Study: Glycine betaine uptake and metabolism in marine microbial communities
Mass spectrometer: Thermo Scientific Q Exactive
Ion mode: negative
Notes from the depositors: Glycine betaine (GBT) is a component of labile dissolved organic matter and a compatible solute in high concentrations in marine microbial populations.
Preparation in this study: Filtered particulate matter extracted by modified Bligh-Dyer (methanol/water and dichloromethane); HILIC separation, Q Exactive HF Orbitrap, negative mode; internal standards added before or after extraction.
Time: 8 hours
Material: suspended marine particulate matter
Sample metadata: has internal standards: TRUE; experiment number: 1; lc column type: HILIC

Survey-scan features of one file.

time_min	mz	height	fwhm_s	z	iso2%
6.26	239.1124	6.5e4	6	-	-
6.29	79.9560	1.2e5	21	-	-
6.31	560.8756	2.8e5	13	-	-
6.36	126.9860	2.6e5	27	-	-
6.36	209.9683	8.7e4	7	-	-
6.37	92.0241	7.7e5	5	-	-
6.37	163.0615	5.8e5	6	-	-
6.37	82.0285	4.6e5	10	-	-
6.37	136.0504	4.5e5	8	-	-
6.37	175.0617	4.3e5	6	-	-
6.37	124.0504	3.8e5	6	-	-
6.37	110.0347	3.6e5	5	-	-
6.37	162.0663	3.5e5	6	-	-
6.37	111.0551	3.0e5	5	-	-
6.37	149.0458	3.0e5	4	-	-
6.37	65.9971	2.6e5	18	-	-
6.37	138.0661	2.4e5	6	-	-
6.37	66.0085	1.9e5	6	-	-
6.37	188.0930	1.8e5	6	-	-
6.37	134.0712	1.7e5	10	-	-
6.37	97.0394	1.6e5	21	-	-
6.37	87.0074	1.2e5	6	-	-
6.39	157.0509	8.9e5	4	-	-
6.39	133.0508	8.9e5	6	-	-
6.39	60.9829	8.4e5	6	-	-
6.39	159.0667	7.7e5	5	-	-
6.39	118.0398	7.6e5	4	-	-
6.39	147.0666	7.0e5	5	-	-
6.39	144.0557	6.4e5	5	-	-
6.39	148.0505	6.4e5	4	-	-
6.39	90.0085	6.0e5	5	-	-
6.39	186.0777	6.0e5	4	-	-
6.39	134.0348	5.8e5	4	-	-
6.39	114.9350	5.6e5	8	-	-
6.39	150.0662	5.3e5	4	-	-
6.39	198.0777	5.2e5	6	-	-
6.39	146.0713	5.0e5	6	-	-
6.39	123.0552	4.7e5	6	-	-
6.39	213.0886	4.7e5	5	-	-
6.39	172.0619	4.5e5	5	-	-
6.39	189.0773	4.3e5	6	-	-
6.39	177.0773	4.1e5	6	-	-
6.39	122.0348	4.1e5	6	-	-
6.39	225.0888	3.9e5	6	-	-
6.39	173.0823	3.7e5	8	-	-
6.39	200.0933	3.4e5	5	-	-
6.39	96.0554	3.2e5	6	-	-
6.39	187.0617	3.0e5	6	-	-
6.39	135.0665	2.8e5	5	-	-
6.39	93.0081	2.7e5	6	-	-
6.39	216.0885	2.5e5	6	-	-
6.39	185.0823	2.5e5	6	-	-
6.39	161.0823	2.4e5	7	-	-
6.39	190.0728	2.4e5	6	-	-
6.39	162.0775	2.3e5	6	-	-
6.39	119.0602	2.2e5	6	-	-
6.39	239.1055	2.1e5	9	-	-
6.39	108.0554	2.1e5	6	-	-
6.39	173.0459	2.0e5	6	-	-
6.39	135.0553	1.6e5	6	-	-
6.40	239.1398	1.6e5	48	-	-
6.40	96.0079	1.1e5	24	-	-
6.42	60.9829	8.8e5	11	-	-
6.42	125.9936	1.5e5	27	-	-
6.43	193.0499	2.3e5	35	-	-
6.43	96.9588	2.1e5	40	-	-
6.43	92.0493	1.6e5	55	-	-
6.43	311.1687	1.5e5	34	-	-
6.48	61.0030	2.6e5	11	-	-
6.48	123.9009	1.1e5	8	-	-
6.48	188.9387	9.3e4	13	-	-
6.49	154.0864	1.5e5	78	-	-
6.49	122.9663	1.2e5	25	-	-
6.51	114.9349	5.2e5	14	-	-
6.51	60.9734	1.3e5	7	-	-
6.53	213.0730	2.0e5	6	-	-
6.54	120.0555	4.7e5	7	-	-
6.56	125.0344	1.3e5	6	-	-
6.56	294.1790	8.0e4	7	-	-
6.57	100.0391	7.6e4	6	-	-
6.59	162.9590	1.2e5	22	-	-
6.60	164.0343	1.7e5	37	-	-
6.60	61.0089	1.4e5	7	-	-
6.60	172.9571	1.1e5	15	-	-
6.62	102.0548	1.5e5	56	-	-
6.62	239.1397	1.2e5	11	-	-
6.63	227.8477	1.3e5	11	-	-
6.65	61.0055	1.8e5	7	-	-
6.67	61.0172	7.9e5	15	-	-
6.70	74.0234	1.3e5	18	-	-
6.71	61.0031	4.0e5	3	-	-
6.71	254.8817	1.2e5	9	-	-
6.73	61.0023	3.0e5	16	-	-
6.74	145.0508	6.5e5	8	-	-
6.74	65.0133	5.9e5	7	-	-
6.74	123.0552	3.7e5	8	-	-
6.74	150.0662	3.7e5	5	-	-
6.74	107.0238	2.4e5	14	-	-
6.74	171.0666	2.2e5	11	-	-
6.74	162.0664	1.4e5	8	-	-
6.74	111.0187	1.3e5	16	-	-
6.76	68.0129	4.6e5	13	-	-
6.76	72.0078	1.2e5	18	-	-
6.81	114.9350	5.5e5	13	-	-
6.81	358.8736	1.9e5	8	-	-
6.81	356.8755	1.8e5	10	-	-
6.81	325.1844	1.3e5	9	-	-
6.82	227.8457	2.3e5	7	-	-
6.90	61.0273	2.9e5	12	-	-
6.90	61.9980	2.0e5	6	-	-
6.90	227.8431	2.0e5	58	-	-
6.90	60.9809	1.9e5	11	-	-
6.93	109.0395	8.6e5	8	-	-
6.93	91.0289	7.0e5	6	-	-
6.93	132.0556	6.7e5	4	-	-
6.93	120.0555	5.4e5	4	-	-
6.93	145.0509	4.5e5	14	-	-
6.93	118.0398	4.1e5	5	-	-
6.93	105.0445	3.9e5	5	-	-
6.93	134.0349	2.9e5	11	-	-
6.93	121.0507	2.7e5	6	-	-
6.93	136.0505	2.6e5	7	-	-
6.93	150.0662	2.4e5	16	-	-
6.93	131.0352	2.3e5	13	-	-
6.93	157.0509	2.2e5	4	-	-
6.93	159.0665	2.2e5	12	-	-
6.93	110.0347	1.8e5	15	-	-
6.93	162.0662	1.8e5	3	-	-
6.95	82.0397	7.2e5	6	-	-
6.95	65.0133	5.8e5	8	-	-
6.95	92.0241	4.4e5	10	-	-
6.95	133.0508	2.5e5	9	-	-
6.95	114.0184	2.1e5	66	-	-
6.95	138.0661	1.8e5	11	-	-
6.96	60.9667	9.6e5	5	-	-
6.98	392.8191	3.3e5	25	-	-
6.98	214.0805	3.0e5	6	-	-
6.98	390.8211	2.8e5	31	-	-
6.98	222.9697	1.1e5	8	-	-
6.99	60.8694	7.2e5	27	-	-
6.99	160.8420	4.3e5	28	-	-
6.99	61.0052	2.6e5	11	-	-
6.99	61.0094	1.6e5	17	-	-
7.01	224.7623	2.7e5	24	-	-
7.03	222.7643	3.2e5	53	-	-
7.03	181.8414	2.9e5	30	-	-
7.03	171.0666	2.3e5	11	-	-
7.03	115.0388	1.3e5	10	-	-
7.04	220.7664	1.5e5	26	-	-
7.04	165.0183	1.1e5	6	-	-
7.06	299.6849	4.3e5	53	-	-
7.06	221.8952	2.1e5	35	-	-
7.07	262.7384	6.7e5	24	-	-
7.07	162.8400	2.9e5	24	-	-
7.07	158.8440	2.8e5	23	-	-
7.07	102.0547	1.5e5	8	-	-
7.07	311.1687	1.4e5	8	-	-
7.07	101.0231	9.3e4	7	-	-
7.09	180.8261	6.0e5	62	-	-
7.10	157.0114	1.0e5	10	-	-
7.12	169.8487	3.5e5	22	-	-
7.14	366.6480	1.2e5	10	-	-
7.17	264.7364	6.3e5	24	-	-
7.18	176.8488	1.4e5	21	-	-
7.18	96.9762	1.2e5	21	-	-
7.18	89.0231	9.4e4	16	-	-
7.20	266.7342	2.8e5	18	-	-
7.20	219.8972	1.5e5	22	-	-
7.20	368.6471	1.2e5	13	-	-
7.23	90.9700	1.8e5	32	-	-
7.23	63.9994	1.6e5	7	-	-
7.23	138.0185	1.5e5	15	-	-
7.26	307.6775	2.5e5	63	-	-
7.26	260.7405	1.9e5	21	-	-
7.26	139.0154	1.7e5	17	-	-
7.28	184.8221	5.9e5	56	-	-
7.28	92.0493	1.6e5	33	-	-
7.28	366.6473	1.1e5	10	-	-
7.29	109.0395	9.0e5	7	-	-
7.29	92.0241	3.3e5	4	-	-
7.29	150.0662	1.6e5	10	-	-
7.29	97.0395	1.6e5	15	-	-
7.29	171.0665	1.3e5	14	-	-
7.29	117.0181	9.4e4	16	-	-
7.31	179.8434	3.0e5	45	-	-
7.31	124.0504	1.7e5	7	-	-
7.31	95.0238	1.2e5	16	-	-
7.32	61.0164	8.4e5	8	-	-
7.32	68.0129	3.0e5	6	-	-
7.32	167.8506	2.2e5	24	-	-
7.32	60.9787	2.1e5	11	-	-
7.32	136.0505	1.9e5	14	-	-
7.32	110.0347	1.9e5	9	-	-
7.32	163.0614	1.6e5	16	-	-
7.32	141.0003	1.1e5	15	-	-
7.34	60.9566	3.3e5	67	-	-
7.34	111.0552	1.7e5	23	-	-
7.35	208.0610	1.2e5	10	-	-
7.39	227.8438	2.4e5	33	-	-
7.42	218.8956	1.9e5	60	-	-
